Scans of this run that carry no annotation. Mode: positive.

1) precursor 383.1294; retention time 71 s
- 223.029 (100)
- 225.027 (41)
- 221.014 (36)
- 241.039 (18)
- 239.025 (16)
- 224.033 (11)
- 243.038 (7)
- 159.093 (6)

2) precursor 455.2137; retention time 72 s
- 223.072 (100)
- 195.077 (75)
- 294.145 (17)
- 116.072 (10)
- 224.074 (9)
- 196.081 (7)
- 166.047 (5)
- 179.083 (5)
- 322.139 (5)
- 295.153 (5)
- 232.144 (5)

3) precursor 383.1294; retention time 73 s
- 223.029 (100)
- 225.027 (40)
- 221.013 (35)
- 241.037 (18)
- 239.024 (17)
- 224.031 (11)
- 243.037 (8)
- 159.092 (7)

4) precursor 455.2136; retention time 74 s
- 223.072 (100)
- 195.077 (58)
- 224.076 (16)
- 196.080 (13)
- 116.071 (11)
- 294.145 (11)
- 322.138 (4)

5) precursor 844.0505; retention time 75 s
- 223.029 (100)
- 225.027 (31)
- 241.040 (19)
- 224.030 (10)
- 221.015 (9)

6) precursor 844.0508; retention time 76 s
- 223.029 (100)
- 225.028 (47)
- 241.040 (23)
- 221.013 (13)
- 224.031 (12)
- 243.037 (11)

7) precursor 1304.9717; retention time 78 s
- 701.964 (100)
- 703.959 (49)
- 1304.975 (22)
- 711.958 (20)
- 683.957 (19)
- 702.962 (14)
- 685.945 (13)
- 713.951 (9)
- 712.972 (5)

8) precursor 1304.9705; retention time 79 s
- 701.958 (100)
- 703.957 (44)
- 711.964 (23)
- 1304.979 (17)
- 683.946 (16)
- 702.965 (14)
- 685.950 (10)
- 704.954 (8)
- 713.961 (8)
- 701.879 (6)

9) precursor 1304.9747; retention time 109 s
- 701.962 (100)
- 703.960 (42)
- 683.952 (21)
- 1304.967 (20)
- 711.961 (19)
- 702.963 (14)
- 713.959 (13)
- 685.955 (8)
- 704.957 (5)
- 684.952 (4)

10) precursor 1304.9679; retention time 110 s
- 701.963 (100)
- 703.959 (46)
- 1304.963 (22)
- 711.957 (18)
- 683.951 (18)
- 702.970 (13)
- 685.951 (9)
- 713.958 (6)

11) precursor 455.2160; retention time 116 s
- 223.072 (100)
- 195.077 (81)
- 322.141 (15)
- 116.072 (12)
- 224.073 (10)
- 294.147 (8)
- 196.083 (5)
- 133.076 (5)
- 120.041 (5)
- 70.065 (4)
- 166.050 (4)

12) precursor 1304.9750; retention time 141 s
- 701.964 (100)
- 703.959 (42)
- 1304.967 (21)
- 702.976 (16)
- 683.939 (15)
- 711.954 (14)
- 713.957 (10)
- 685.948 (7)
- 704.963 (6)
- 684.963 (6)

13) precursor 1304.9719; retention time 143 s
- 701.963 (100)
- 703.961 (36)
- 1304.968 (21)
- 683.955 (21)
- 711.952 (15)
- 702.975 (13)
- 704.978 (6)
- 685.942 (5)
- 681.958 (5)

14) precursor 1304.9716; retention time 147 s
- 701.964 (100)
- 703.960 (42)
- 683.951 (29)
- 1304.954 (16)
- 702.962 (15)
- 711.959 (10)
- 684.954 (9)
- 704.964 (9)
- 714.980 (6)
- 713.958 (5)
- 685.955 (5)

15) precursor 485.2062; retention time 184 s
- 223.072 (100)
- 195.076 (71)
- 294.144 (21)
- 322.141 (13)
- 116.071 (13)
- 224.073 (13)
- 196.077 (5)
- 295.146 (4)

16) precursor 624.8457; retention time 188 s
- 622.029 (100)
- 623.032 (17)
- 540.006 (11)

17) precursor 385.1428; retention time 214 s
- 180.102 (100)
- 181.106 (14)
- 124.077 (12)
- 303.175 (6)
- 138.092 (4)

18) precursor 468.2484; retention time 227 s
- 344.173 (100)
- 345.175 (24)
- 343.165 (22)
- 285.160 (17)
- 468.250 (15)
- 241.131 (11)
- 465.269 (11)
- 170.092 (9)
- 286.163 (5)
- 197.139 (5)
- 466.271 (4)
- 271.143 (4)

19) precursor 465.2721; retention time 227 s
- 344.173 (100)
- 465.270 (27)
- 343.165 (22)
- 285.160 (22)
- 345.177 (19)
- 241.129 (16)
- 170.094 (10)

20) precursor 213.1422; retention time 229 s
- 129.048 (100)
- 111.038 (76)
- 95.006 (27)
- 145.044 (26)
- 113.018 (25)
- 213.142 (22)
- 127.033 (19)
- 131.027 (18)
- 179.099 (17)
- 195.131 (17)
- 131.930 (12)
- 177.081 (8)
- 90.904 (8)
- 131.046 (8)
- 130.051 (7)
- 84.961 (6)
- 196.129 (6)
- 114.015 (6)
- 197.114 (6)
- 146.041 (4)

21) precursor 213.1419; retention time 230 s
- 129.048 (100)
- 111.038 (74)
- 145.043 (34)
- 113.017 (30)
- 95.007 (22)
- 127.033 (20)
- 213.141 (19)
- 195.131 (18)
- 179.100 (12)
- 130.048 (8)
- 100.022 (8)
- 177.086 (7)
- 131.027 (7)
- 131.931 (7)
- 90.904 (5)
- 197.110 (5)

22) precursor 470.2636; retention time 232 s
- 345.181 (100)
- 470.266 (41)
- 344.172 (36)
- 346.184 (25)
- 166.086 (22)
- 180.103 (11)
- 126.091 (9)
- 285.162 (9)
- 120.081 (9)
- 152.072 (6)
- 343.166 (5)
- 178.087 (5)
- 236.129 (5)
- 389.080 (5)
- 347.186 (5)
- 327.168 (4)

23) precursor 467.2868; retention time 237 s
- 467.285 (100)
- 241.130 (77)
- 170.094 (52)
- 224.106 (20)
- 180.114 (16)
- 197.142 (15)
- 126.100 (13)
- 242.129 (13)
- 387.259 (10)
- 206.093 (10)
- 449.276 (9)
- 150.104 (9)
- 153.070 (9)
- 109.077 (8)
- 83.087 (8)
- 345.180 (7)
- 309.131 (7)
- 171.097 (6)
- 303.170 (6)
- 245.176 (6)
- 403.278 (5)
- 251.179 (5)
- 107.084 (5)
- 399.046 (5)

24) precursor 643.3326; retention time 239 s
- 500.238 (100)
- 377.171 (61)
- 470.228 (38)
- 501.244 (28)
- 502.255 (17)
- 346.151 (17)
- 471.235 (15)
- 520.244 (14)
- 482.231 (12)
- 303.169 (12)
- 466.235 (10)
- 345.150 (8)
- 301.158 (8)
- 378.173 (8)
- 484.246 (8)
- 521.253 (7)
- 180.103 (7)
- 465.224 (7)
- 467.243 (6)
- 589.302 (6)
- 607.312 (5)
- 483.231 (5)
- 625.318 (5)
- 166.084 (5)
- 164.070 (5)
- 232.096 (5)
- 347.157 (5)
- 622.030 (4)

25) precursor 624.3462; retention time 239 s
- 622.029 (100)
- 466.234 (72)
- 467.240 (46)
- 468.248 (25)
- 591.317 (24)
- 540.006 (12)
- 592.321 (9)
- 344.173 (7)
- 343.167 (7)
- 469.251 (6)
- 394.214 (4)
- 477.990 (4)

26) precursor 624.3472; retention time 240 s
- 622.029 (100)
- 466.235 (40)
- 467.240 (26)
- 468.247 (13)
- 540.007 (12)
- 591.317 (12)
- 477.990 (5)
- 343.166 (5)
- 592.320 (4)

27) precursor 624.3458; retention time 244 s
- 622.029 (100)
- 466.234 (17)
- 373.176 (14)
- 540.005 (11)
- 468.249 (11)
- 593.333 (7)
- 591.318 (7)
- 467.239 (7)
- 499.266 (6)
- 477.989 (5)
- 344.174 (4)
- 374.180 (4)

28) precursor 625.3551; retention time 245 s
- 622.029 (100)
- 623.032 (29)
- 466.234 (13)
- 540.006 (12)
- 373.176 (6)
- 558.017 (5)
- 477.989 (4)
- 467.239 (4)

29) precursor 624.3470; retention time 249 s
- 622.029 (100)
- 466.235 (23)
- 467.239 (14)
- 540.007 (13)
- 591.318 (8)
- 468.247 (8)
- 477.990 (4)
- 558.016 (4)

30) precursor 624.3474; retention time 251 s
- 622.029 (100)
- 466.234 (23)
- 467.239 (13)
- 540.008 (13)
- 468.249 (11)
- 591.316 (8)
- 373.176 (5)
- 477.990 (5)
- 558.017 (4)

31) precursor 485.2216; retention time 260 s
- 387.254 (100)
- 388.254 (54)
- 359.161 (34)
- 173.097 (32)
- 351.229 (22)
- 369.238 (13)
- 147.119 (12)
- 233.152 (11)
- 222.076 (10)
- 157.103 (9)
- 389.265 (9)
- 197.132 (9)
- 358.151 (9)
- 124.078 (8)
- 360.164 (8)
- 443.190 (8)
- 241.156 (7)
- 181.122 (7)
- 161.092 (6)
- 331.168 (6)
- 159.115 (6)
- 359.093 (6)
- 209.154 (6)
- 213.134 (6)
- 174.138 (6)
- 332.171 (6)
- 271.199 (6)
- 384.038 (5)

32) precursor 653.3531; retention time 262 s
- 373.176 (100)
- 464.217 (94)
- 500.239 (43)
- 470.230 (43)
- 301.158 (30)
- 377.171 (29)
- 466.229 (24)
- 496.242 (23)
- 343.168 (21)
- 587.286 (19)
- 465.222 (19)
- 498.259 (18)
- 499.267 (17)
- 607.311 (17)
- 497.251 (16)
- 359.165 (16)
- 289.155 (14)
- 623.309 (14)
- 374.175 (14)
- 495.229 (14)
- 180.105 (13)
- 468.225 (13)
- 605.296 (13)
- 445.150 (12)
- 619.303 (11)
- 530.251 (11)
- 407.182 (10)
- 299.134 (10)

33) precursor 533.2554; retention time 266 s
- 409.179 (100)
- 410.182 (29)
- 533.255 (19)
- 411.188 (4)

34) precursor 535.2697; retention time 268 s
- 410.186 (100)
- 409.179 (79)
- 535.270 (51)
- 411.189 (25)
- 293.129 (19)
- 533.256 (8)
- 412.193 (5)

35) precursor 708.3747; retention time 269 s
- 708.376 (100)
- 458.209 (82)
- 459.213 (47)
- 706.361 (39)
- 584.299 (24)
- 511.273 (18)
- 585.304 (14)
- 524.279 (12)
- 583.290 (12)
- 460.221 (11)
- 525.286 (10)
- 386.186 (9)
- 398.187 (8)
- 399.193 (6)
- 512.275 (6)
- 582.284 (5)
- 465.269 (5)
- 400.197 (4)
- 467.284 (4)
- 586.308 (3)

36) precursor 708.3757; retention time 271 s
- 458.207 (100)
- 583.294 (84)
- 459.215 (74)
- 708.375 (68)
- 584.296 (44)
- 706.364 (34)
- 343.165 (23)
- 466.237 (21)
- 585.309 (14)
- 460.221 (13)
- 454.233 (13)
- 524.283 (10)
- 180.100 (9)
- 586.296 (8)
- 293.125 (8)
- 511.272 (8)
- 330.154 (7)
- 467.238 (7)
- 457.257 (7)
- 303.173 (6)
- 581.276 (6)
- 591.309 (5)
- 456.251 (5)
- 344.173 (4)

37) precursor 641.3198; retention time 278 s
- 180.103 (100)
- 429.167 (51)
- 301.153 (39)
- 308.115 (38)
- 303.171 (36)
- 498.213 (35)
- 398.209 (27)
- 206.082 (27)
- 516.230 (27)
- 374.129 (23)
- 289.148 (19)
- 639.281 (18)
- 641.311 (18)
- 373.122 (18)
- 393.170 (17)
- 514.204 (15)
- 499.210 (15)
- 217.121 (15)
- 431.186 (15)
- 273.161 (15)
- 517.235 (15)
- 333.126 (15)
- 500.232 (14)
- 148.077 (14)
- 303.135 (13)
- 301.104 (13)
- 290.102 (13)
- 150.092 (12)

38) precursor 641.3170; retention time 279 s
- 429.167 (100)
- 301.155 (92)
- 180.103 (73)
- 498.208 (61)
- 374.132 (59)
- 516.226 (44)
- 308.114 (44)
- 500.221 (43)
- 217.118 (42)
- 303.170 (40)
- 431.185 (38)
- 373.125 (38)
- 289.153 (37)
- 329.152 (31)
- 375.135 (30)
- 398.212 (26)
- 273.158 (23)
- 187.145 (23)
- 413.174 (22)
- 499.210 (21)
- 430.176 (21)
- 150.092 (20)
- 517.237 (19)
- 333.130 (19)
- 301.104 (18)
- 275.177 (18)
- 331.113 (17)
- 148.076 (16)

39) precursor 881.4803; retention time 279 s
- 881.481 (100)
- 633.327 (36)
- 879.460 (32)
- 634.336 (24)
- 631.317 (16)
- 757.409 (7)
- 373.271 (7)
- 632.319 (7)
- 759.431 (7)
- 758.405 (6)
- 355.264 (6)
- 356.266 (5)
- 756.415 (4)
- 622.028 (4)
- 589.310 (4)
- 508.252 (3)
- 465.240 (3)
- 686.394 (3)
- 467.240 (3)
- 561.280 (3)
- 373.243 (3)
- 429.250 (2)
- 466.231 (2)

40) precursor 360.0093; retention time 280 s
- 243.093 (100)
- 343.124 (43)
- 180.103 (41)
- 344.125 (39)
- 345.127 (37)
- 244.093 (20)
- 301.159 (18)
- 164.072 (18)
- 355.264 (12)
- 123.118 (12)
- 268.099 (12)
- 217.086 (11)
- 216.083 (11)
- 343.089 (11)
- 331.130 (11)
- 138.087 (10)

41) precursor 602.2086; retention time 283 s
- 166.087 (100)
- 480.214 (53)
- 148.077 (35)
- 299.139 (28)
- 452.220 (28)
- 273.158 (22)
- 291.170 (19)
- 462.203 (19)
- 180.103 (18)
- 587.288 (18)
- 409.184 (15)
- 588.292 (12)
- 303.171 (11)
- 482.236 (10)
- 301.154 (7)
- 427.195 (7)
- 300.143 (7)
- 408.195 (6)
- 147.118 (6)
- 392.193 (6)
- 453.227 (5)
- 410.182 (5)
- 213.160 (5)
- 285.124 (5)
- 357.149 (5)
- 464.226 (5)
- 481.221 (4)
- 287.139 (4)

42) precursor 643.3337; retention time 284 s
- 180.101 (100)
- 429.166 (88)
- 301.154 (37)
- 430.169 (25)
- 308.111 (25)
- 303.170 (24)
- 329.150 (21)
- 431.177 (19)
- 432.181 (18)
- 206.083 (18)
- 400.224 (17)
- 181.107 (17)
- 217.118 (17)
- 302.161 (14)
- 480.214 (11)
- 498.221 (11)
- 516.233 (10)
- 303.137 (10)
- 328.140 (10)
- 401.172 (8)
- 330.152 (8)
- 458.237 (7)
- 500.236 (7)
- 275.136 (7)
- 367.155 (7)
- 641.307 (7)
- 124.076 (7)
- 305.185 (7)

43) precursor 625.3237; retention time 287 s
- 622.030 (100)
- 623.032 (28)
- 540.007 (12)
- 477.991 (5)

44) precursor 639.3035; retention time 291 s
- 301.157 (100)
- 429.166 (84)
- 431.181 (67)
- 516.234 (48)
- 639.304 (30)
- 430.168 (24)
- 413.173 (18)
- 329.150 (18)
- 517.236 (16)
- 303.135 (14)
- 302.159 (14)
- 432.184 (13)
- 401.171 (12)
- 328.145 (11)
- 303.174 (8)
- 353.151 (7)
- 371.158 (7)
- 414.172 (6)
- 291.174 (5)
- 124.079 (5)
- 330.157 (5)
- 621.286 (5)
- 209.131 (5)
- 288.143 (5)
- 206.080 (4)
- 180.100 (4)

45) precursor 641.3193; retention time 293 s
- 429.166 (100)
- 301.155 (68)
- 431.181 (51)
- 516.229 (25)
- 430.166 (24)
- 329.151 (23)
- 303.169 (19)
- 289.156 (16)
- 639.305 (14)
- 328.139 (13)
- 413.178 (13)
- 517.238 (13)
- 401.171 (11)
- 432.185 (10)
- 402.169 (9)
- 304.169 (8)
- 302.159 (8)
- 291.169 (7)
- 641.312 (7)
- 166.086 (7)
- 411.152 (6)
- 180.104 (6)
- 313.157 (6)
- 330.161 (6)
- 481.213 (5)
- 383.158 (5)
- 371.165 (5)
- 223.111 (5)

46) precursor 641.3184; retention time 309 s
- 516.232 (100)
- 301.155 (86)
- 431.180 (63)
- 517.237 (38)
- 429.168 (37)
- 302.158 (14)
- 430.174 (13)
- 303.136 (12)
- 518.241 (11)
- 639.304 (9)
- 432.189 (9)
- 413.176 (7)
- 470.223 (7)
- 371.160 (7)
- 275.139 (6)
- 624.292 (5)
- 329.150 (5)
- 115.960 (4)

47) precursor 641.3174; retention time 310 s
- 516.234 (100)
- 301.155 (52)
- 429.165 (43)
- 517.238 (35)
- 431.180 (28)
- 430.170 (12)
- 302.157 (11)
- 329.149 (9)
- 303.137 (9)
- 432.183 (8)
- 641.318 (7)
- 518.242 (6)
- 401.174 (6)
- 413.169 (6)

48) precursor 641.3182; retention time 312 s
- 301.155 (100)
- 429.165 (80)
- 431.183 (69)
- 516.234 (59)
- 639.302 (27)
- 302.158 (25)
- 329.150 (21)
- 413.170 (20)
- 517.238 (16)
- 432.185 (16)
- 430.169 (14)
- 303.138 (11)
- 328.140 (8)
- 355.264 (7)
- 257.132 (6)
- 288.147 (6)
- 401.174 (6)
- 330.151 (6)
- 209.131 (6)
- 414.179 (6)
- 498.221 (5)
- 227.064 (5)
- 371.159 (5)
- 124.077 (5)
- 433.187 (5)
- 638.297 (5)
- 622.296 (4)
- 271.140 (4)

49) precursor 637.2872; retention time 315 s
- 301.155 (100)
- 429.166 (72)
- 431.181 (51)
- 516.233 (40)
- 430.171 (19)
- 302.160 (18)
- 637.285 (18)
- 413.171 (16)
- 329.152 (16)
- 517.240 (11)
- 432.188 (10)
- 401.171 (9)
- 303.137 (8)
- 257.129 (7)
- 328.145 (6)
- 371.164 (6)
- 330.152 (6)
- 411.151 (6)
- 209.129 (6)
- 288.145 (5)
- 289.154 (5)

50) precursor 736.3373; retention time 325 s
- 271.144 (100)
- 718.324 (66)
- 580.269 (57)
- 736.334 (52)
- 464.216 (46)
- 430.176 (32)
- 458.209 (32)
- 581.273 (31)
- 597.233 (31)
- 704.340 (28)
- 719.326 (26)
- 583.290 (25)
- 272.148 (23)
- 465.224 (20)
- 459.214 (19)
- 582.281 (17)
- 585.306 (17)
- 584.300 (16)
- 706.354 (16)
- 579.231 (16)
- 431.182 (15)
- 674.341 (15)
- 700.310 (14)
- 598.234 (14)
- 585.273 (12)
- 705.345 (11)
- 658.311 (11)
- 611.241 (10)

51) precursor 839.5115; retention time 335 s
- 411.199 (100)
- 429.210 (82)
- 430.213 (29)
- 412.201 (28)
- 839.511 (26)
- 821.503 (22)
- 803.488 (15)
- 804.487 (12)
- 447.221 (11)
- 785.477 (9)
- 409.204 (9)
- 822.508 (8)
- 357.280 (8)
- 431.212 (7)
- 427.217 (7)
- 413.207 (6)
- 443.184 (5)
- 410.202 (5)
- 805.497 (4)

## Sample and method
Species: Acinonyx jubatus
Acquired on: maXis
Study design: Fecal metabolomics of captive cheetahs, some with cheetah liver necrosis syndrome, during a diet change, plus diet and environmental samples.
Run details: material: feces; health: healthy; time: day 7 of diet change
Title: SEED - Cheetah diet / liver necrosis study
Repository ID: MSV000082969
